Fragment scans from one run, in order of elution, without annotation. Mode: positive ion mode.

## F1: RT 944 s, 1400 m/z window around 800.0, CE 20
# m/e	Abundance %
149.035	100
150.036	10
205.102	46
205.128	3
206.105	6
279.176	4

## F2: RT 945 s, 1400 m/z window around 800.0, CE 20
# m/e	Abundance %
149.034	100
150.041	12
205.101	38
279.179	2
279.189	5

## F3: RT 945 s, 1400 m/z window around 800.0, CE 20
# m/e	Abundance %
149.034	100
150.036	13
205.102	37
206.108	8

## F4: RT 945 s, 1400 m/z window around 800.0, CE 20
# m/e	Abundance %
149.035	100
150.036	10
150.045	10
205.100	39

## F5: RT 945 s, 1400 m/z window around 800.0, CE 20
# m/e	Abundance %
149.033	100
150.033	6
150.039	8
205.100	31
205.123	5
206.110	8
279.174	7

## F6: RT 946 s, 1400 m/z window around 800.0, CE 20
# m/e	Abundance %
149.034	100
175.144	12
205.083	5
205.102	42

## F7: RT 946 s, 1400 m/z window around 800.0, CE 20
# m/e	Abundance %
149.037	100
205.100	26

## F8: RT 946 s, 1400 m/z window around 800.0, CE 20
# m/e	Abundance %
149.035	100
205.104	34

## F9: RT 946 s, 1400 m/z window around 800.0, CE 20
# m/e	Abundance %
149.035	100
205.102	30

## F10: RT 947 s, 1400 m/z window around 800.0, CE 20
# m/e	Abundance %
149.037	100
205.100	46
205.117	22

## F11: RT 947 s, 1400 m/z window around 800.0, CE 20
# m/e	Abundance %
149.035	100
205.102	76

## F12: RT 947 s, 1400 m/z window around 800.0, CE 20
# m/e	Abundance %
149.034	100
205.101	38

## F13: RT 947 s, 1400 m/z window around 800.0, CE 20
# m/e	Abundance %
149.036	100
205.099	31

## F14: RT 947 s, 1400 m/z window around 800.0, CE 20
# m/e	Abundance %
149.035	100
205.098	38
205.109	42

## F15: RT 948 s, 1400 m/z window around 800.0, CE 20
# m/e	Abundance %
149.035	100
205.101	45

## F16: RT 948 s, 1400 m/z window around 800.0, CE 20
# m/e	Abundance %
149.034	100
205.100	40

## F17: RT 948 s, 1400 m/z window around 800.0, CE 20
# m/e	Abundance %
149.032	100
149.040	69

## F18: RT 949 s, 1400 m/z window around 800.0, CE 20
# m/e	Abundance %
149.036	100

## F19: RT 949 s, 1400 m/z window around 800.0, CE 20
# m/e	Abundance %
149.032	100
149.041	94
205.100	49
228.258	56

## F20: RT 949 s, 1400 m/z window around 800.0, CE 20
# m/e	Abundance %
149.035	100
205.106	51

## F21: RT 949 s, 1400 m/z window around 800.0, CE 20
# m/e	Abundance %
149.035	100
205.102	53
205.111	36

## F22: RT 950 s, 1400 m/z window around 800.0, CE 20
# m/e	Abundance %
149.035	71
205.101	100

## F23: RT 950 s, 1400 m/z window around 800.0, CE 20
# m/e	Abundance %
149.035	100

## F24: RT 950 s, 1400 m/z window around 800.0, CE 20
# m/e	Abundance %
149.035	100

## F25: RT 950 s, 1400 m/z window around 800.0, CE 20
# m/e	Abundance %
149.035	100

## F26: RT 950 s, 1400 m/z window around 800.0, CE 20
# m/e	Abundance %
149.032	100
205.102	55

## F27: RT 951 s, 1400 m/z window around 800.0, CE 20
# m/e	Abundance %
149.034	100

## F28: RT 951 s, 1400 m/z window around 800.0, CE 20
# m/e	Abundance %
149.033	100

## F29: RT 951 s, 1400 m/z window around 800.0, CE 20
# m/e	Abundance %
149.032	100
205.099	71

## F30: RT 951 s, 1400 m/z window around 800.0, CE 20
# m/e	Abundance %
149.033	100
175.142	69
205.103	61

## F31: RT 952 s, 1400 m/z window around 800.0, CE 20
# m/e	Abundance %
149.033	100

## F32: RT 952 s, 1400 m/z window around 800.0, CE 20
# m/e	Abundance %
149.035	100

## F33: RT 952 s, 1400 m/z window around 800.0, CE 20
# m/e	Abundance %
149.031	100

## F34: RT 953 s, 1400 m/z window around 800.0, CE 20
# m/e	Abundance %
149.033	100

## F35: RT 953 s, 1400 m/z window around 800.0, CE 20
# m/e	Abundance %
149.030	50
149.036	100

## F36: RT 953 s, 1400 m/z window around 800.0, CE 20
# m/e	Abundance %
149.034	70
149.040	100

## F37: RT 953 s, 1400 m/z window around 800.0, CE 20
# m/e	Abundance %
149.032	100

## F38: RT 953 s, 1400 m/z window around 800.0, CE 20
# m/e	Abundance %
149.033	100

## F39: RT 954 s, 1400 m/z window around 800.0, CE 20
# m/e	Abundance %
149.037	100

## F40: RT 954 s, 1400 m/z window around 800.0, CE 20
# m/e	Abundance %
149.032	100
149.042	91

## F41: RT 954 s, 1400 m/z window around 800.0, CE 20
# m/e	Abundance %
149.034	100

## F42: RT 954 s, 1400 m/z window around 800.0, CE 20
# m/e	Abundance %
149.035	100

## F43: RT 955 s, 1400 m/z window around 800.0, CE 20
# m/e	Abundance %
149.035	100

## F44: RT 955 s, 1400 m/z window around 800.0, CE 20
# m/e	Abundance %
149.032	100

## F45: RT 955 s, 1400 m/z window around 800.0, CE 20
# m/e	Abundance %
149.032	100

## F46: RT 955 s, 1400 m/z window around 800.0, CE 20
# m/e	Abundance %
149.033	100

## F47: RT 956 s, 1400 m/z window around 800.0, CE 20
# m/e	Abundance %
149.033	100

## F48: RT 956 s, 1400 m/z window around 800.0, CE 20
# m/e	Abundance %
149.037	100

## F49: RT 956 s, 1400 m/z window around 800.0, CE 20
# m/e	Abundance %
149.035	100

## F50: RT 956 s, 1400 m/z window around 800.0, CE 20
# m/e	Abundance %
149.035	100

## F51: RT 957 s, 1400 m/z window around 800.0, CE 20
# m/e	Abundance %
149.034	100

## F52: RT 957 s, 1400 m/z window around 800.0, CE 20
# m/e	Abundance %
149.033	100

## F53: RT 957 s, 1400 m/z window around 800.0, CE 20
# m/e	Abundance %
149.035	100

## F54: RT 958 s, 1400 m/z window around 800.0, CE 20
# m/e	Abundance %
149.037	100

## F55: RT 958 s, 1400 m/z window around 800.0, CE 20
# m/e	Abundance %
149.033	100

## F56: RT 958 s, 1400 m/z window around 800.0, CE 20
# m/e	Abundance %
149.034	100

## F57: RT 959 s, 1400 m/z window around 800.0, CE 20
# m/e	Abundance %
149.036	100

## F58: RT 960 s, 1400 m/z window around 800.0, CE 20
# m/e	Abundance %
149.035	100

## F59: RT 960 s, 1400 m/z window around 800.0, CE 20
# m/e	Abundance %
149.037	100

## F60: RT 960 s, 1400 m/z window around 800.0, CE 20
# m/e	Abundance %
149.034	100

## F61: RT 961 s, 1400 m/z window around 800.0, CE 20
# m/e	Abundance %
149.036	100

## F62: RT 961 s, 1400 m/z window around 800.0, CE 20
# m/e	Abundance %
149.034	100
149.040	96

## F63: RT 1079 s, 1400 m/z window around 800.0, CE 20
# m/e	Abundance %
124.095	100
125.085	2
125.100	6
148.099	5
165.127	4
166.110	3
206.153	2
226.961	2
247.188	5

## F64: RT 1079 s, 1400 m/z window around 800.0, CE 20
# m/e	Abundance %
118.095	2
124.095	100
125.096	6
148.096	3
165.125	4
189.127	3
247.186	6

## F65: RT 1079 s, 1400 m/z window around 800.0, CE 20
# m/e	Abundance %
118.097	3
124.095	100
125.078	2
125.090	4
125.100	5
148.099	3
165.123	4
165.129	4
206.154	3
247.188	9

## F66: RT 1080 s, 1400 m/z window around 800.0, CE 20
# m/e	Abundance %
118.097	3
124.095	100
125.081	2
125.098	6
148.096	3
148.102	2
165.125	4
206.156	3
247.184	10
248.195	2

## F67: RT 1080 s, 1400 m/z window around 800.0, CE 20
# m/e	Abundance %
118.097	3
124.095	100
125.081	4
125.096	6
148.099	2
165.127	6
166.108	3
206.156	4
247.185	12
248.182	2

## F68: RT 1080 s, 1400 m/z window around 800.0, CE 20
# m/e	Abundance %
124.095	100
125.083	5
125.094	5
125.102	6
165.126	6
166.114	4
206.157	3
230.157	3
247.184	15
248.193	2

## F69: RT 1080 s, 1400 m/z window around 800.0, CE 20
# m/e	Abundance %
124.095	100
247.181	6
247.193	5

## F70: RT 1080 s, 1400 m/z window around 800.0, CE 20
# m/e	Abundance %
124.096	100
125.994	12
125.998	14
143.972	16
247.182	15
247.196	14

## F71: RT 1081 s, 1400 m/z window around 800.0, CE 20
# m/e	Abundance %
124.086	33
124.098	100
247.179	21

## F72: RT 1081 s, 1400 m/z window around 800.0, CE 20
# m/e	Abundance %
124.095	100

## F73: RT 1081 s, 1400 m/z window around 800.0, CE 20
# m/e	Abundance %
124.096	100

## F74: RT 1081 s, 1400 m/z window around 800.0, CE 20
# m/e	Abundance %
124.092	58
124.097	100

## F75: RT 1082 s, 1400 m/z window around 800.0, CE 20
# m/e	Abundance %
124.095	100

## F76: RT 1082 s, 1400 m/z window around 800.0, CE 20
# m/e	Abundance %
124.098	100

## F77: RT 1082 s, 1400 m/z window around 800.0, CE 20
# m/e	Abundance %
124.094	100

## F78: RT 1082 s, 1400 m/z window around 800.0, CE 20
# m/e	Abundance %
124.092	100
124.097	95

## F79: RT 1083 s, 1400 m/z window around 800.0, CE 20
# m/e	Abundance %
124.095	100

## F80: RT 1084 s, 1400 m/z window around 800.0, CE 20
# m/e	Abundance %
124.095	100

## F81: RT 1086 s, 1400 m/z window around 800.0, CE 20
# m/e	Abundance %
1390.239	100

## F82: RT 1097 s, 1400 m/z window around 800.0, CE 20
# m/e	Abundance %
1186.679	100

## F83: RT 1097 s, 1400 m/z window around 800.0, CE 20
# m/e	Abundance %
1290.435	100

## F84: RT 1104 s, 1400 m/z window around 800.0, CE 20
# m/e	Abundance %
1277.333	100

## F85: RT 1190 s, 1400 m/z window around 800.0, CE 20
# m/e	Abundance %
1206.128	100

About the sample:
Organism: Centella asiatica
Instrument: Waters Synapt-XS
This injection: material: callus; method: HSS T3 C18 reversed phase, positive ESI, Synapt XS; extract: methanol; callus colour: white; treatment: white fluorescent light; sample source: Centella callus
Study: Reprogramming the metabolome of Centella asiatica (L.) Urban callus: Profiling of newly synthesized cryptic anthocyanins triggered by LED light exposure
